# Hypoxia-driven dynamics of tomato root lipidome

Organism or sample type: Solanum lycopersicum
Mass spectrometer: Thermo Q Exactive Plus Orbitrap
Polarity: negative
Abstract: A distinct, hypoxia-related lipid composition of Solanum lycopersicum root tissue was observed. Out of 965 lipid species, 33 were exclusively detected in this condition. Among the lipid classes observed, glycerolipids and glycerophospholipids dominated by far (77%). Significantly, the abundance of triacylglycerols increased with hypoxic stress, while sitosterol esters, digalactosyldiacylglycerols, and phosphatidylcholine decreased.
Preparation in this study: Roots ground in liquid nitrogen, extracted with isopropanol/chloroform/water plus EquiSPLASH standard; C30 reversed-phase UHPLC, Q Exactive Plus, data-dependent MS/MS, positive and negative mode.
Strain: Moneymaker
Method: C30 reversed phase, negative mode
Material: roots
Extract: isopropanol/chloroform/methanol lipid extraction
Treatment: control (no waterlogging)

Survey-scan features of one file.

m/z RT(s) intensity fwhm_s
421.0907 53 2.5e5 6
237.0250 53 2.5e5 8
196.0245 53 2.4e5 10
131.0337 53 2.3e5 15
391.0804 53 2.3e5 6
244.8767 53 2.3e5 6
201.0761 53 2.2e5 15
407.1563 53 2.2e5 11
483.1084 53 2.1e5 6
246.8738 53 2.0e5 6
145.0131 53 2.0e5 8
312.8644 53 2.0e5 6
172.0242 53 2.0e5 11
366.0927 53 2.0e5 6
132.8666 53 1.9e5 10
397.1270 53 1.9e5 6
231.0871 53 1.8e5 15
256.9028 53 1.8e5 6
447.1878 53 1.7e5 11
381.1319 53 1.7e5 8
298.1084 53 1.7e5 6
437.1580 53 1.7e5 6
459.1640 53 1.6e5 6
371.0989 53 1.5e5 6
204.0508 53 1.5e5 8
379.1256 53 1.5e5 10
314.8617 53 1.4e5 8
669.2459 53 1.4e5 11
318.0905 53 1.2e5 6
360.2393 53 1.2e5 6
461.1616 53 1.1e5 13
152.9949 53 1.0e5 8
461.2033 53 1.0e5 8
218.0303 53 1.0e5 10
304.8326 53 1.0e5 7
190.0349 53 9.9e4 5
164.0343 53 9.8e4 13
187.0604 53 9.8e4 14
338.8670 53 9.3e4 6
378.1116 53 9.2e4 6
348.8959 53 9.0e4 8
288.9875 53 8.9e4 10
377.1455 53 8.5e4 8
251.8853 53 7.8e4 8
349.0086 53 7.5e4 10
215.0044 53 7.2e4 6
199.0605 53 7.1e4 14
342.1344 53 6.9e4 11
327.1216 54 4.7e5 10
112.9449 54 3.2e5 13
112.9883 54 3.0e5 11
355.1029 54 2.7e5 10
469.1934 54 2.6e5 8
393.1773 54 2.3e5 11
384.9355 54 2.2e5 6
186.1127 54 2.1e5 13
186.9174 54 2.1e5 8
163.0238 54 2.0e5 15
309.1194 54 2.0e5 10
112.9875 54 1.9e5 10
391.1617 54 1.9e5 11
359.0778 54 1.9e5 6
312.0953 54 1.6e5 6
257.0889 54 1.6e5 6
383.1478 54 1.5e5 8
299.0905 54 1.5e5 10
431.1925 54 1.3e5 11
324.8902 54 1.2e5 6
226.0119 54 1.2e5 6
137.0343 54 1.2e5 11
345.0748 54 1.1e5 6
127.0364 54 1.1e5 11
333.1932 54 1.1e5 11
565.1923 54 1.0e5 10
296.0825 54 1.0e5 8
270.0562 54 1.0e5 11
449.2037 54 1.0e5 10
113.0239 54 9.9e4 9
371.1365 54 9.3e4 11
270.8796 54 9.2e4 6
389.1458 54 9.1e4 10
211.0607 54 8.8e4 10
379.1614 54 8.8e4 11
319.1319 54 8.6e4 11
475.2185 54 8.2e4 10
198.9445 54 8.1e4 6
297.1111 54 8.1e4 8
463.1821 54 6.4e4 8
112.9895 56 9.8e4 16
410.0753 57 2.8e5 11
130.9429 57 2.7e5 10
112.9810 57 2.1e5 11
280.9085 57 1.4e5 10
265.1195 57 9.4e4 11
200.1285 57 9.0e4 13
301.1197 57 9.0e4 10
357.1074 57 8.7e4 8
405.1386 57 8.4e4 10
234.0699 57 6.7e4 11
151.0389 59 5.3e5 10
159.0652 59 5.0e5 15
167.0340 59 3.7e5 13
147.0651 59 3.6e5 13
227.0921 59 2.8e5 13
278.0881 59 2.8e5 13
215.0920 59 2.8e5 13
177.0185 59 2.6e5 8
197.0812 59 2.5e5 13
214.1443 59 2.3e5 13
179.0341 59 2.3e5 10
282.0489 59 2.2e5 13
163.0391 59 2.1e5 8
189.0761 59 2.0e5 13
203.0918 59 1.9e5 13
235.0610 59 1.7e5 6
239.1053 59 1.6e5 8
237.0765 59 1.6e5 11
193.0499 59 1.5e5 10
271.1183 59 1.5e5 8
569.2448 59 1.4e5 14
197.0449 59 1.3e5 11
208.0068 59 1.3e5 8
136.0392 59 1.2e5 8
198.0401 59 1.1e5 11
213.0764 59 1.1e5 13
267.1239 59 1.1e5 11
260.9163 59 1.0e5 15
249.1341 59 1.0e5 6
241.1080 59 9.1e4 13
249.0615 59 8.9e4 10
165.0183 59 8.6e4 15
345.1557 59 8.3e4 13
183.0654 59 8.0e4 16
115.0386 59 7.9e4 16
225.0764 59 7.8e4 10
253.1081 59 7.3e4 10
222.0768 59 7.2e4 10
162.0185 59 7.0e4 16
223.0971 59 6.8e4 11
209.0449 59 6.3e4 10
175.0966 61 4.9e5 8
199.0969 61 4.6e5 8
189.1124 61 4.3e5 10
209.0814 61 4.2e5 6
241.1443 61 4.1e5 13
269.1395 61 4.0e5 10
169.0860 61 3.9e5 10
217.1077 61 3.9e5 11
171.0653 61 3.5e5 14
239.0923 61 3.5e5 8
204.0660 61 3.5e5 8
307.1551 61 3.3e5 8
117.0543 61 3.3e5 10
213.1127 61 3.2e5 10
257.1031 61 3.1e5 6
225.1128 61 3.0e5 8
177.0548 61 2.9e5 6
195.0655 61 2.8e5 6
287.1501 61 2.6e5 10
243.1236 61 2.5e5 13
183.1018 61 2.4e5 6
257.1394 61 2.3e5 10
238.0718 61 2.2e5 10
479.2136 61 2.1e5 10
497.2241 61 2.0e5 8
325.1658 61 1.8e5 14
227.0710 61 1.8e5 6
181.0861 61 1.7e5 10
161.0809 61 1.7e5 11
341.1969 61 1.7e5 10
143.0702 61 1.7e5 10
521.1241 61 1.7e5 13
301.1294 61 1.7e5 13
285.1345 61 1.6e5 10
318.0619 61 1.6e5 11
323.1864 61 1.6e5 8
229.1078 61 1.6e5 13
231.1234 61 1.6e5 10
271.1552 61 1.5e5 8
165.0547 61 1.5e5 10
283.1551 61 1.5e5 11
245.1393 61 1.5e5 11
172.0394 61 1.4e5 8
301.1658 61 1.4e5 13
273.1344 61 1.4e5 8
493.2290 61 1.3e5 6
154.0135 61 1.3e5 13
357.1921 61 1.3e5 8
117.0179 61 1.3e5 21
273.1708 61 1.3e5 18
135.0439 61 1.2e5 8
257.0818 61 1.2e5 6
327.1814 61 1.2e5 8
247.1185 61 1.2e5 6
283.1090 61 1.2e5 6
285.1708 61 1.1e5 11
103.0386 61 1.1e5 23
281.1394 61 1.1e5 10
219.1233 61 1.1e5 6
583.2607 61 1.1e5 10
